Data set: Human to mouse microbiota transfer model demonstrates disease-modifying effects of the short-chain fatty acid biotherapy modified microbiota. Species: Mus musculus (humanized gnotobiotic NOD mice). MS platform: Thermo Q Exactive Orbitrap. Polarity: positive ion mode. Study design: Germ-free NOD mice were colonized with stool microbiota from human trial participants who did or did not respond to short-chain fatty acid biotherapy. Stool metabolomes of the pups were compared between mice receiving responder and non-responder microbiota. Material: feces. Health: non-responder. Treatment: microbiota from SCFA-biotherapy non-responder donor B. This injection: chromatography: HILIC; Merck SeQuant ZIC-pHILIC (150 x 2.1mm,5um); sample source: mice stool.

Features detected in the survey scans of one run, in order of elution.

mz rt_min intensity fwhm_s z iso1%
291.1554 17.68 5.0e6 35 - -
267.1568 17.68 1.9e6 23 - -
238.0386 17.70 4.1e6 14 - -
227.1009 17.70 1.2e6 12 - -
438.2081 17.72 1.6e6 23 - -
335.1566 17.73 2.6e6 16 - -
741.2725 17.73 1.9e6 32 - -
235.1294 17.75 4.9e6 16 - -
675.2512 17.75 1.4e6 24 - -
424.1920 17.75 1.3e6 20 - -
388.1836 17.78 1.2e6 19 1 24
228.6142 17.81 1.1e6 22 - -
269.1418 17.83 3.5e6 22 2 31
756.7784 17.83 1.4e6 26 - -
471.2194 17.83 1.3e6 47 - -
456.2206 17.86 2.8e6 21 1 26
391.1835 17.86 2.0e6 21 - -
488.1981 17.87 1.1e6 42 - -
822.2981 17.87 1.1e6 21 1 45
248.0769 17.89 3.5e6 16 - -
138.1029 17.89 3.4e6 32 - -
295.2018 17.89 1.2e6 30 - -
307.1615 17.90 1.6e6 16 1 14
379.1833 17.90 1.6e6 23 1 29
148.1092 17.90 1.4e6 4 - -
416.2026 17.90 1.4e6 16 - -
756.2771 17.92 2.1e6 22 1 31
148.1112 17.93 2.5e6 19 - -
249.1449 17.95 1.4e6 16 - -
287.1428 17.97 1.2e6 25 - -
290.1463 18.00 1.5e6 16 - -
148.1529 18.03 4.6e6 8 - -
190.1079 18.03 1.4e6 55 - -
482.2182 18.04 1.5e6 29 - -
97.9914 18.06 3.2e6 116 - -
348.1923 18.06 1.8e6 26 - -
276.0717 18.06 1.3e6 15 - -
149.1309 18.08 2.3e6 22 - -
295.1503 18.08 2.1e6 38 1 20
324.6793 18.08 1.4e6 17 - -
376.1836 18.08 1.2e6 23 - -
310.0755 18.08 1.1e6 52 - -
481.2147 18.09 6.0e6 60 - -
294.1815 18.09 4.3e6 27 1 18
351.1763 18.09 3.9e6 26 - -
304.1183 18.09 1.7e6 41 - -
343.1865 18.09 1.5e6 42 - -
220.1548 18.11 4.0e6 30 1 15
242.1868 18.11 1.6e6 84 - -
381.1873 18.11 1.4e6 15 - -
342.1392 18.11 1.3e6 70 - -
148.1564 18.12 3.7e6 16 - -
148.0854 18.12 1.6e6 9 - -
148.1211 18.14 4.8e6 22 - -
104.0707 18.14 1.4e6 122 - -
148.1139 18.15 4.8e6 13 - -
213.0993 18.15 3.4e6 245 - -
254.1502 18.15 2.7e6 22 - -
323.1970 18.15 2.2e6 30 - -
147.1130 18.15 1.2e6 26 - -
148.1433 18.17 3.1e6 21 - -
396.1866 18.17 1.7e6 60 1 28
256.1383 18.17 1.1e6 104 - -
148.1495 18.18 2.5e6 8 - -
306.1346 18.18 1.4e6 60 - -
263.1606 18.22 5.3e6 54 - -
383.1230 18.23 1.1e6 18 - -
307.1772 18.25 1.1e6 55 - -
275.1357 18.26 1.1e6 12 - -
323.1604 18.28 1.7e6 45 - -
329.1836 18.28 1.1e6 29 - -
362.1665 18.30 2.5e6 15 - -
116.0820 18.30 1.8e6 56 - -
349.1754 18.31 1.2e6 44 - -
315.1921 18.37 1.1e6 22 - -
295.6739 18.39 2.1e6 36 - -
290.1728 18.39 1.1e6 22 - -
425.2140 18.40 1.4e6 17 - -
359.1549 18.40 1.3e6 19 - -
437.1878 18.40 1.1e6 29 - -
238.1553 18.45 1.6e6 68 - -
256.0306 18.45 1.1e6 19 - -
289.1550 18.47 2.2e6 42 - -
215.0168 18.47 1.1e6 20 - -
92.0707 18.48 1.7e6 13 - -
228.1799 18.50 1.4e6 89 - -
210.0615 18.50 1.1e6 16 - -
245.1559 18.54 1.1e6 19 - -
393.2023 18.57 1.2e6 38 - -
92.0707 18.61 2.2e6 19 - -
311.1598 18.62 1.3e6 27 - -
330.1819 18.64 2.5e6 37 - -
395.2016 18.64 1.2e6 20 - -
247.1656 18.68 5.0e6 22 1 13
199.1195 18.71 1.2e6 20 - -
306.1548 18.73 1.3e6 145 - -
355.2230 18.81 4.7e6 33 1 22
276.1960 18.81 1.6e6 144 - -
106.0864 18.82 1.8e6 34 - -
211.1446 18.87 3.2e6 65 1 15
116.0708 18.95 3.8e6 40 - -
266.1867 18.95 3.3e6 46 - -
143.1182 18.95 1.8e6 27 - -
281.1864 19.03 2.5e6 29 1 14
193.1342 19.04 2.0e6 43 - -
309.1454 19.04 1.7e6 38 - -
118.1228 19.04 1.5e6 26 - -
251.1761 19.04 1.1e6 67 - -
251.1502 19.06 3.6e6 50 2 31
273.1272 19.06 2.5e6 30 - -
279.1557 19.06 1.9e6 34 - -
260.6570 19.07 2.3e6 42 - -
311.1969 19.12 1.4e6 27 - -
183.1133 19.14 3.2e6 30 - -
144.9825 19.15 1.4e6 141 - -
377.1736 19.20 1.7e6 30 - -
346.1765 19.28 5.4e6 34 1 23
296.1345 19.28 1.7e6 56 - -
228.1703 19.29 3.0e6 30 1 13
345.2022 19.29 2.1e6 25 - -
388.2079 19.32 2.3e6 28 - -
334.1767 19.37 1.9e6 30 - -
250.1654 19.40 1.4e6 31 - -
205.1552 19.42 2.4e6 21 - -
270.1815 19.42 1.5e6 41 - -
234.0776 19.43 3.1e6 124 - -
234.1341 19.45 1.4e6 47 - -
454.3475 19.47 4.8e6 289 - -
319.1625 19.48 4.9e6 25 1 18
270.6431 19.48 1.3e6 15 2 36
296.1972 19.48 1.2e6 64 - -
194.1031 19.50 2.7e6 95 1 11
161.1288 19.50 2.0e6 33 - -
233.1612 19.53 1.3e6 21 - -
128.9537 19.56 1.1e6 134 - -
227.1588 19.58 5.5e6 31 - -
359.1947 19.59 1.1e6 22 - -
236.1499 19.64 2.0e6 26 - -
345.1814 19.66 1.5e6 25 - -
354.1552 19.70 2.3e6 47 1 27
222.6563 19.70 2.0e6 53 - -
233.1499 19.70 1.4e6 16 - -
276.7283 19.70 1.2e6 85 - -
339.1545 19.72 1.4e6 65 - -
316.1745 19.75 2.9e6 33 - -
329.1705 19.77 2.1e6 52 - -
341.2629 19.78 4.6e6 185 - -
398.2039 19.78 3.1e6 61 1 25
338.2079 19.78 1.3e6 39 - -
280.1396 19.80 2.5e6 40 - -
208.1185 19.80 1.9e6 95 - -
179.1183 19.80 1.8e6 90 - -
265.1548 19.80 1.1e6 45 - -
128.1072 19.83 3.8e6 27 - -
148.0971 19.83 2.8e6 101 - -
267.1708 19.84 4.1e6 23 - -
274.1402 19.84 4.0e6 27 - -
176.0922 19.84 1.1e6 85 - -
271.1657 19.89 3.0e6 77 - -
238.1643 19.91 2.6e6 36 - -
237.1241 19.91 1.6e6 32 1 23
260.1973 19.91 1.5e6 13 - -
327.1688 19.91 1.4e6 18 - -
288.1708 19.91 1.1e6 28 - -
299.1605 19.92 3.3e6 27 1 22
428.2148 19.92 2.9e6 23 1 30
335.1610 19.92 1.3e6 42 1 36
255.1459 19.94 1.5e6 16 - -
311.1598 19.97 1.5e6 23 - -
145.1202 20.00 3.7e6 18 - -
147.1131 20.03 1.8e6 25 - -
228.1436 20.05 2.6e6 25 - -
206.1392 20.05 1.8e6 28 - -
377.1972 20.05 1.7e6 24 - -
260.1494 20.07 3.3e6 39 1 19
207.1134 20.07 3.2e6 27 - -
167.1183 20.07 2.4e6 57 - -
353.1544 20.07 1.8e6 37 - -
308.1976 20.07 1.2e6 27 - -
454.2193 20.07 1.2e6 24 - -
393.2252 20.08 2.5e6 37 1 25
302.6564 20.08 1.1e6 5 - -
370.2335 20.13 2.8e6 21 1 22
256.1658 20.13 1.9e6 24 - -
387.1897 20.13 1.2e6 17 - -
137.6102 20.14 5.1e6 15 - -
179.0926 20.14 3.7e6 17 - -
274.2130 20.14 2.1e6 16 - -
425.2141 20.14 1.5e6 41 - -
225.1237 20.16 1.4e6 44 - -
325.1397 20.16 1.2e6 25 1 36
331.1482 20.18 3.5e6 40 1 15
394.1723 20.18 1.9e6 27 - -
266.1604 20.19 5.9e6 21 - -
197.1291 20.19 5.8e6 52 - -
303.1673 20.19 2.3e6 13 - -
374.2037 20.19 2.3e6 19 - -
348.1921 20.19 2.0e6 24 - -
246.1344 20.19 1.9e6 31 1 17
258.1337 20.19 1.2e6 28 - -
267.1346 20.21 2.0e6 37 - -
137.1076 20.21 1.9e6 37 - -
449.2401 20.21 1.8e6 19 - -
537.2451 20.21 1.5e6 16 1 31
471.2198 20.24 2.1e6 24 - -
357.2213 20.24 1.7e6 23 - -
380.1818 20.25 4.9e6 23 1 24
465.2715 20.25 4.2e6 13 1 22
291.1555 20.25 2.2e6 37 - -
264.1712 20.25 1.7e6 30 - -
311.1739 20.27 1.5e6 26 - -
399.1967 20.29 1.7e6 16 - -
263.1608 20.29 1.4e6 20 - -
97.9914 20.30 3.6e6 79 - -
337.1756 20.30 1.2e6 35 - -
336.1919 20.32 1.5e6 38 - -
282.1816 20.33 3.6e6 30 1 16
228.1332 20.33 2.0e6 19 - -
155.1181 20.33 1.2e6 19 - -
392.2176 20.33 1.1e6 15 - -
346.2088 20.35 1.9e6 16 - -
324.1655 20.35 1.8e6 25 - -
299.1426 20.35 1.7e6 21 - -
394.1976 20.35 1.5e6 31 - -
367.1862 20.35 1.5e6 20 - -
254.6479 20.38 1.9e6 22 - -
151.6010 20.38 1.9e6 5 - -
292.1514 20.38 1.5e6 20 2 44
418.2192 20.39 1.7e6 15 - -
151.6094 20.41 2.1e6 14 - -
391.2340 20.41 1.9e6 16 - -
445.2417 20.41 1.7e6 15 - -
326.1712 20.43 1.7e6 16 - -
301.1761 20.43 1.6e6 23 - -
351.2506 20.43 1.5e6 111 - -
272.1972 20.43 1.4e6 40 - -
295.1845 20.43 1.3e6 12 - -
151.6131 20.44 5.3e6 12 - -
224.1290 20.44 2.3e6 100 - -
373.1735 20.44 1.9e6 30 - -
149.1076 20.44 1.7e6 49 - -
151.6426 20.46 2.9e6 10 - -
344.1899 20.46 1.5e6 14 - -
244.1781 20.46 1.3e6 13 - -
312.1915 20.47 3.1e6 24 - -
322.1764 20.47 2.1e6 46 - -
296.1608 20.47 1.6e6 18 - -
242.1503 20.47 1.4e6 14 - -
424.2083 20.47 1.1e6 28 - -
395.2017 20.49 1.9e6 32 - -
356.1822 20.50 4.2e6 22 - -
163.1080 20.50 1.7e6 17 - -
243.1704 20.50 1.5e6 33 - -
340.1876 20.52 2.1e6 18 - -
398.2284 20.52 1.2e6 17 - -
268.1659 20.54 5.4e6 33 - -
359.1634 20.54 4.0e6 18 - -
333.1781 20.54 1.5e6 18 - -
325.1761 20.54 1.4e6 33 - -
366.2020 20.54 1.4e6 25 - -
153.1026 20.55 5.2e6 24 - -
342.2024 20.55 5.2e6 28 - -
384.2125 20.55 3.1e6 28 - -
437.2033 20.55 2.3e6 12 1 24
179.1290 20.55 2.2e6 15 2 21
322.6794 20.55 1.9e6 11 2 56
217.1551 20.55 1.5e6 12 - -
201.1238 20.55 1.4e6 32 - -
276.1707 20.55 1.4e6 18 - -
295.1657 20.55 1.3e6 38 - -
412.2084 20.55 1.3e6 30 - -
294.6774 20.55 1.1e6 20 - -
383.2286 20.58 1.8e6 10 - -
402.2355 20.58 1.6e6 16 - -
357.2500 20.60 3.0e6 15 - -
327.1913 20.60 2.8e6 16 - -
305.1496 20.60 2.7e6 33 - -
451.2560 20.60 1.4e6 10 1 43
293.1606 20.61 1.6e6 18 - -
407.2291 20.65 2.2e6 15 - -
367.2342 20.66 3.2e6 16 - -
251.1396 20.68 2.5e6 18 1 26
377.2186 20.68 2.4e6 13 1 22
302.1716 20.69 2.9e6 17 1 23
341.2192 20.71 4.2e6 13 1 19
372.2130 20.71 3.9e6 29 - -
345.1657 20.71 3.7e6 28 - -
281.1500 20.74 1.9e6 20 1 30
104.1145 20.74 1.1e6 8 - -
364.1866 20.76 2.0e6 40 - -
355.1864 20.76 1.6e6 44 - -
249.1452 20.76 1.5e6 12 - -
401.2515 20.77 2.0e6 10 - -
371.1815 20.79 2.9e6 47 1 27
117.1024 20.79 1.4e6 18 - -
232.0972 20.79 1.3e6 48 - -
381.1654 20.79 1.2e6 39 - -
331.1659 20.80 5.9e6 23 1 27
416.2052 20.80 5.5e6 28 1 23
258.1559 20.80 3.2e6 17 - -
316.1614 20.80 3.1e6 22 - -
165.1026 20.80 2.5e6 32 - -
250.1557 20.80 2.2e6 18 1 29
324.1917 20.80 2.1e6 32 - -
353.1705 20.80 1.5e6 13 - -
200.1399 20.82 4.2e6 19 1 11
116.1072 20.82 3.8e6 16 - -
270.1931 20.82 2.9e6 50 - -
147.1131 20.82 1.7e6 18 - -
411.2357 20.82 1.6e6 13 1 32
195.1498 20.82 1.3e6 29 - -
164.0673 20.82 1.2e6 47 - -
357.2251 20.83 4.5e6 12 - -
100.0758 20.83 1.5e6 27 - -
413.2515 20.83 1.4e6 14 - -
354.2026 20.87 4.5e6 33 1 21
293.1710 20.87 2.0e6 18 - -
123.0918 20.88 4.7e6 53 - -
287.6695 20.88 3.2e6 17 - -
283.1655 20.88 3.0e6 38 - -
352.1868 20.88 2.9e6 24 - -
399.1750 20.88 2.2e6 42 - -
431.2609 20.91 1.1e6 9 - -
298.1889 20.93 3.2e6 13 - -
280.1661 20.93 2.3e6 20 - -
205.1553 20.93 1.8e6 16 - -
401.2412 20.93 1.6e6 8 - -
370.1976 20.95 1.9e6 28 - -
344.1909 20.95 1.6e6 9 - -
323.1598 20.96 4.3e6 16 - -
270.1442 20.96 3.7e6 20 - -
266.1497 20.96 2.7e6 12 - -
464.2354 20.96 2.2e6 12 - -
138.1119 20.96 1.1e6 13 - -
362.2040 20.99 4.6e6 14 - -
274.2129 20.99 3.9e6 13 1 14
527.2725 20.99 1.3e6 11 - -
431.2510 20.99 1.2e6 7 - -
327.2038 21.01 1.3e6 8 - -
389.2130 21.01 1.1e6 11 - -
341.1710 21.02 4.9e6 16 1 24
266.1239 21.02 4.2e6 29 - -
211.1082 21.02 1.4e6 24 - -
471.2198 21.04 3.7e6 16 - -
373.1974 21.04 3.5e6 16 - -
297.1448 21.04 2.7e6 28 - -
429.2461 21.04 2.3e6 18 1 24
444.2341 21.04 1.7e6 11 1 24
284.1603 21.04 1.7e6 23 - -
258.1442 21.04 1.4e6 22 - -
384.2254 21.06 4.8e6 21 1 23
224.1401 21.06 4.1e6 15 1 14
262.1554 21.06 2.5e6 24 1 29
302.1432 21.06 1.3e6 20 - -
442.2189 21.06 1.3e6 17 - -
481.2143 21.06 1.2e6 17 - -
266.1787 21.06 1.1e6 10 - -
298.1754 21.07 4.6e6 39 - -
254.1501 21.07 1.2e6 21 - -
435.1983 21.09 1.6e6 10 - -
209.1290 21.12 5.3e6 17 - -
409.1641 21.13 2.4e6 14 - -
130.0865 21.13 1.8e6 44 - -
265.1191 21.13 1.6e6 30 - -
218.1392 21.13 1.1e6 21 - -
317.0974 21.15 3.0e6 14 - -
244.1655 21.15 1.4e6 17 - -
375.1958 21.15 1.1e6 12 - -
92.0707 21.16 2.0e6 23 - -
351.2508 21.16 1.4e6 10 - -
325.1881 21.18 2.3e6 18 - -
134.1178 21.18 1.3e6 19 - -
286.6616 21.18 1.1e6 21 - -
340.1874 21.20 4.3e6 13 1 18
239.1194 21.20 1.8e6 17 - -
405.1867 21.20 1.6e6 48 - -
359.1816 21.21 3.9e6 47 - -
383.1941 21.21 3.0e6 17 - -
327.1553 21.21 2.9e6 32 - -
215.1290 21.21 2.2e6 19 - -
377.1916 21.21 1.6e6 23 - -
273.1563 21.21 1.3e6 21 - -
213.1451 21.23 1.9e6 18 - -
324.1564 21.23 1.3e6 12 - -
386.1920 21.24 2.4e6 20 - -
230.1503 21.24 1.2e6 17 - -
425.1919 21.26 5.8e6 21 1 27
244.1381 21.26 5.7e6 31 1 13
368.1817 21.26 2.0e6 18 - -
279.1551 21.26 1.8e6 24 - -
404.2024 21.27 2.5e6 12 - -
296.1609 21.27 2.2e6 17 - -
437.2246 21.27 1.9e6 18 - -
338.1713 21.27 1.1e6 17 - -
163.1080 21.29 2.8e6 14 - -
387.1759 21.29 1.7e6 26 1 31
375.1753 21.30 2.8e6 34 1 18
347.1934 21.30 2.2e6 17 - -
252.1345 21.30 1.9e6 13 - -
358.1644 21.30 1.2e6 19 - -
